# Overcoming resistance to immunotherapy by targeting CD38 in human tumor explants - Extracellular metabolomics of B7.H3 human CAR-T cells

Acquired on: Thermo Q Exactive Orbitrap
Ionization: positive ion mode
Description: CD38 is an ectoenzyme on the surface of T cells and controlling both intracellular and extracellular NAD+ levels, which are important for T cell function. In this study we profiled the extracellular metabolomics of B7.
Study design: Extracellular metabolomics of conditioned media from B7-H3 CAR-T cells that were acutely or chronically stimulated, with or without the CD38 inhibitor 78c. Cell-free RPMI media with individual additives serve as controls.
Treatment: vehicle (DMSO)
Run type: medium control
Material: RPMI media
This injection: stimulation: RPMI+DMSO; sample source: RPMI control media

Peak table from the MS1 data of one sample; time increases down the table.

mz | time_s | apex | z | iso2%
228.098 | 370 | 4.1e5 | - | -
112.087 | 371 | 1.7e6 | - | -
188.061 | 371 | 9.8e5 | - | -
173.056 | 371 | 9.7e5 | - | -
113.071 | 371 | 5.9e5 | - | -
233.113 | 371 | 5.0e5 | - | -
337.162 | 371 | 4.2e5 | - | -
171.028 | 371 | 4.1e5 | - | -
225.087 | 372 | 9.6e5 | - | -
322.107 | 372 | 5.3e5 | - | -
188.058 | 372 | 4.0e5 | - | -
195.038 | 372 | 3.5e5 | - | -
150.052 | 373 | 2.5e6 | - | -
239.086 | 373 | 7.1e5 | - | -
115.054 | 373 | 6.9e5 | - | -
207.101 | 373 | 4.5e5 | - | -
195.077 | 373 | 3.7e5 | - | -
130.065 | 374 | 1.1e6 | - | -
206.095 | 374 | 7.4e5 | - | -
227.079 | 376 | 1.1e6 | - | -
241.082 | 376 | 7.5e5 | - | -
119.069 | 376 | 6.0e5 | - | -
104.107 | 376 | 4.0e5 | - | -
223.108 | 376 | 3.8e5 | - | -
377.145 | 376 | 3.7e5 | - | -
175.087 | 376 | 3.5e5 | - | -
106.049 | 377 | 1.1e6 | - | -
142.065 | 377 | 8.4e5 | - | -
243.053 | 377 | 6.3e5 | - | -
290.124 | 377 | 5.3e5 | - | -
189.068 | 377 | 5.1e5 | - | -
160.076 | 377 | 5.0e5 | - | -
74.024 | 377 | 3.8e5 | - | -
206.095 | 378 | 9.1e5 | - | -
117.057 | 378 | 7.5e5 | - | -
194.023 | 378 | 6.3e5 | - | -
109.064 | 379 | 2.3e6 | - | -
155.069 | 379 | 1.9e6 | - | -
249.061 | 379 | 1.2e6 | 1 | -
409.187 | 379 | 1.1e6 | - | -
160.108 | 379 | 8.0e5 | - | -
85.029 | 379 | 7.2e5 | - | -
282.120 | 379 | 6.3e5 | - | -
140.045 | 379 | 5.8e5 | - | -
183.077 | 379 | 5.5e5 | - | -
188.083 | 379 | 5.5e5 | - | -
142.123 | 379 | 4.8e5 | - | -
107.066 | 379 | 4.6e5 | - | -
249.108 | 379 | 4.1e5 | - | -
188.139 | 379 | 3.7e5 | - | -
291.116 | 379 | 3.5e5 | - | -
125.071 | 380 | 3.2e6 | 1 | -
208.118 | 380 | 2.4e6 | 1 | -
170.060 | 380 | 2.3e6 | - | -
143.073 | 380 | 1.2e6 | - | -
205.082 | 380 | 6.4e5 | - | -
115.021 | 380 | 5.2e5 | - | -
105.001 | 380 | 4.9e5 | - | -
150.052 | 381 | 3.1e6 | - | -
184.108 | 381 | 1.4e6 | - | -
105.037 | 381 | 1.1e6 | - | -
134.032 | 381 | 9.6e5 | - | -
133.027 | 381 | 8.3e5 | - | -
74.024 | 381 | 4.7e5 | - | -
185.065 | 381 | 4.6e5 | - | -
191.085 | 381 | 3.6e5 | - | -
150.064 | 382 | 2.4e6 | - | -
87.026 | 382 | 2.3e6 | - | -
142.098 | 382 | 2.1e6 | 1 | -
204.106 | 382 | 2.0e6 | - | -
151.055 | 382 | 1.5e6 | - | -
150.010 | 382 | 9.0e5 | - | -
100.051 | 382 | 8.8e5 | - | -
196.097 | 382 | 4.4e5 | - | -
148.043 | 382 | 4.2e5 | - | -
167.082 | 384 | 2.2e6 | 1 | -
158.068 | 384 | 1.9e6 | - | -
138.055 | 384 | 1.9e6 | - | -
213.087 | 384 | 1.3e6 | - | -
203.082 | 384 | 8.2e5 | - | -
172.108 | 384 | 6.4e5 | - | -
150.070 | 384 | 4.8e5 | - | -
283.123 | 384 | 4.6e5 | - | -
153.058 | 385 | 1.2e6 | - | -
150.109 | 385 | 6.8e5 | - | -
217.119 | 385 | 5.1e5 | - | -
177.103 | 385 | 4.7e5 | - | -
156.066 | 385 | 4.2e5 | - | -
136.031 | 385 | 4.1e5 | - | -
133.039 | 385 | 3.8e5 | - | -
237.196 | 386 | 3.7e5 | - | -
149.071 | 386 | 3.4e5 | - | -
218.121 | 387 | 7.6e5 | - | -
150.069 | 387 | 5.7e5 | - | -
388.190 | 387 | 4.7e5 | - | -
132.097 | 387 | 3.5e5 | - | -
213.124 | 388 | 6.3e5 | - | -
273.108 | 388 | 4.9e5 | - | -
74.060 | 388 | 4.5e5 | - | -
270.136 | 389 | 7.8e5 | - | -
